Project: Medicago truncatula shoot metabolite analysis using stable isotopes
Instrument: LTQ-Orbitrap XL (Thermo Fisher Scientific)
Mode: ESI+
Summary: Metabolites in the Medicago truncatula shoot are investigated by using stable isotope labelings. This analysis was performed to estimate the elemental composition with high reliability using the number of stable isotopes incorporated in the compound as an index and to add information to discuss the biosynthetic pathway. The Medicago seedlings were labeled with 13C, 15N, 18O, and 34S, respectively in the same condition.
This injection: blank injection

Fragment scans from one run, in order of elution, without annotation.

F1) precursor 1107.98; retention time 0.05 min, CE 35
467.69 100

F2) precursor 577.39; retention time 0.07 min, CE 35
308.54 100

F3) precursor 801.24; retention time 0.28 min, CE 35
500.87 100

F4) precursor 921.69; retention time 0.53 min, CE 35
346.58 100

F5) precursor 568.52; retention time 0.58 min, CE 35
374.14 100

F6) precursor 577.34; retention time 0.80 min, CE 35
208.00 100

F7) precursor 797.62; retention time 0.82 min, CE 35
606.65 100

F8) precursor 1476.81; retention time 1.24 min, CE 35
919.60 100

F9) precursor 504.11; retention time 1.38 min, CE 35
408.64 100

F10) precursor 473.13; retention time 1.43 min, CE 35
311.97 100

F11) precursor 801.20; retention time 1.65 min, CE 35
384.03 100

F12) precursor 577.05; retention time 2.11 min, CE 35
332.21 100

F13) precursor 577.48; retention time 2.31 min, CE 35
347.85 100

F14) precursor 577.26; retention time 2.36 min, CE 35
289.93 100

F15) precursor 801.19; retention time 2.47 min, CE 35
731.95 100

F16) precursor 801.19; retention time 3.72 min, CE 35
552.09 100

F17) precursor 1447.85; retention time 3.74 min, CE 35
654.34 93
1273.30 100

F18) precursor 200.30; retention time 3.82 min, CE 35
83.57 100

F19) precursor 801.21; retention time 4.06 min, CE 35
477.68 100

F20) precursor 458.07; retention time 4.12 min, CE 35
320.02 100

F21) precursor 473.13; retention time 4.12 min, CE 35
388.31 100

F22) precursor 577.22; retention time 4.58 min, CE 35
313.09 100

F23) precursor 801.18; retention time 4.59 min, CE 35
706.83 100

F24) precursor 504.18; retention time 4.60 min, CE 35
133.13 100

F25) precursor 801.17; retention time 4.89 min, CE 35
317.96 45
726.25 100

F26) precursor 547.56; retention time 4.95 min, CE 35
354.50 100

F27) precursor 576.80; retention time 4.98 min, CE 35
249.18 100

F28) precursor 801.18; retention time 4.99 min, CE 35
527.23 100

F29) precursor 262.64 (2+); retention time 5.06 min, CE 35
220.00 45
220.93 100
222.02 64
238.88 58
241.02 49
242.21 27
243.07 35
245.16 70
253.57 27
393.30 52

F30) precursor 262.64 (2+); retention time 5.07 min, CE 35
207.34 14
217.08 37
221.24 22
222.15 28
235.06 16
238.76 35
245.21 100
251.81 14
254.24 14
393.30 44

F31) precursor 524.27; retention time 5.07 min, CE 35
420.07 100
421.09 16
463.92 20
464.93 74
466.13 11
477.55 21
478.93 19
482.89 20
505.72 18
506.52 12

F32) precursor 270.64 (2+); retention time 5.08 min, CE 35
225.24 30
227.37 24
228.31 33
229.09 40
238.75 50
243.15 32
250.13 34
252.36 100
253.05 99
255.21 39

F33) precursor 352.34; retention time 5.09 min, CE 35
127.02 4
312.17 100
329.45 37
330.14 87
335.22 9

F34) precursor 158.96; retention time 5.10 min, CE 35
96.95 65
107.00 45
115.01 12
116.17 8
116.93 100
117.92 8
128.99 6
137.63 9
141.04 9
146.75 4

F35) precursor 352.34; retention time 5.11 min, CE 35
126.98 4
307.07 4
310.71 5
312.21 100
329.42 34
330.14 99
332.67 4
335.26 6

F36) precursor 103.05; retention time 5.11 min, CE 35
59.99 100
81.84 28
90.71 16

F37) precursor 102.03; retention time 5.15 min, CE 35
59.92 100
81.81 35
84.86 4
90.64 23

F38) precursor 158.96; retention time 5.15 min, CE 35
91.04 7
96.88 100
107.04 4
114.09 3
114.92 19
116.90 7
118.00 11
128.92 7
138.21 4
140.89 10

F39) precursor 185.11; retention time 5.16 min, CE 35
113.04 6
122.97 6
139.02 5
141.04 31
142.94 11
144.03 100
149.18 13
167.06 48
176.21 7
185.10 8

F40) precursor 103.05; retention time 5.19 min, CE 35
59.91 100
81.82 27
84.93 6
90.71 19

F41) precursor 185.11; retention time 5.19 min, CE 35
122.99 7
139.09 8
140.95 29
143.16 9
144.01 100
149.18 15
161.95 7
167.12 62
176.19 6
185.08 9

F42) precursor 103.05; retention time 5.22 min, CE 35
59.95 13
81.50 100
90.31 58
90.99 4

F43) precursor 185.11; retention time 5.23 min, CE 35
112.95 7
122.92 6
141.06 29
143.31 12
144.01 100
149.17 16
156.98 7
161.82 8
167.01 69
185.09 12

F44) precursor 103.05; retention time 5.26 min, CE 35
59.93 15
81.50 100
90.36 65
99.17 3

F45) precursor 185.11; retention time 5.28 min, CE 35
139.14 9
141.00 27
142.97 11
143.99 100
149.08 15
157.07 11
161.87 6
167.09 73
176.10 7
184.97 8

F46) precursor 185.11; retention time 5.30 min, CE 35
139.96 8
141.01 16
142.11 15
142.99 88
144.00 100
145.02 5
149.13 9
160.79 6
166.22 6
167.08 52

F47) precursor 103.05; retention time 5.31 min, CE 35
59.92 100
81.82 26
84.93 10
90.71 16

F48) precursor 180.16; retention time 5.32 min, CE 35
108.19 5
133.97 7
138.15 8
139.04 22
152.14 12
156.95 7
162.15 23
163.07 100

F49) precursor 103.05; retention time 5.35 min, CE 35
59.96 100
81.82 26
84.96 9
90.72 18

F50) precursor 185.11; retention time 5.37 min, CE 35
123.06 6
140.00 9
140.99 17
142.05 16
143.02 95
143.99 100
149.23 11
160.86 5
167.09 65
185.06 7

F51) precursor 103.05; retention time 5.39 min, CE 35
59.90 100
81.85 24
84.89 9
90.72 15

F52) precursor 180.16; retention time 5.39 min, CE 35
108.00 6
134.02 5
138.35 11
139.08 19
152.04 13
162.17 23
163.09 100

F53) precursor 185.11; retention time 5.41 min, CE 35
140.07 8
141.01 13
142.04 13
142.95 68
143.96 100
145.06 6
148.96 8
166.05 6
167.05 50
185.10 5

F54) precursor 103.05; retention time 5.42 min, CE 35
59.90 100
81.87 25
84.91 12
90.32 7
90.96 11

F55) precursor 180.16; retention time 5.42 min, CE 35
98.08 3
112.05 4
134.14 8
138.12 10
139.05 17
152.23 13
157.10 6
162.31 32
163.11 100

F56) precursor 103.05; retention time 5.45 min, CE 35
59.93 14
81.50 100
90.38 65
99.16 3

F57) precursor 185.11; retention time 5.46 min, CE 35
112.96 7
123.02 8
139.12 6
140.94 20
143.00 6
144.08 100
149.19 14
157.11 6
167.06 64
185.04 9

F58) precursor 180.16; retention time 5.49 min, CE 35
107.14 9
123.07 5
133.03 11
137.07 5
139.01 5
139.96 5
151.04 17
161.12 29
162.48 11
163.11 100

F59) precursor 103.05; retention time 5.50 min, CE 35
59.97 100
81.87 29
84.89 12
90.71 17

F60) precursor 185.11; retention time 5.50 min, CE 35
94.95 5
122.93 8
141.03 25
143.15 8
144.05 100
149.21 14
157.15 6
161.91 4
167.02 73
185.12 11
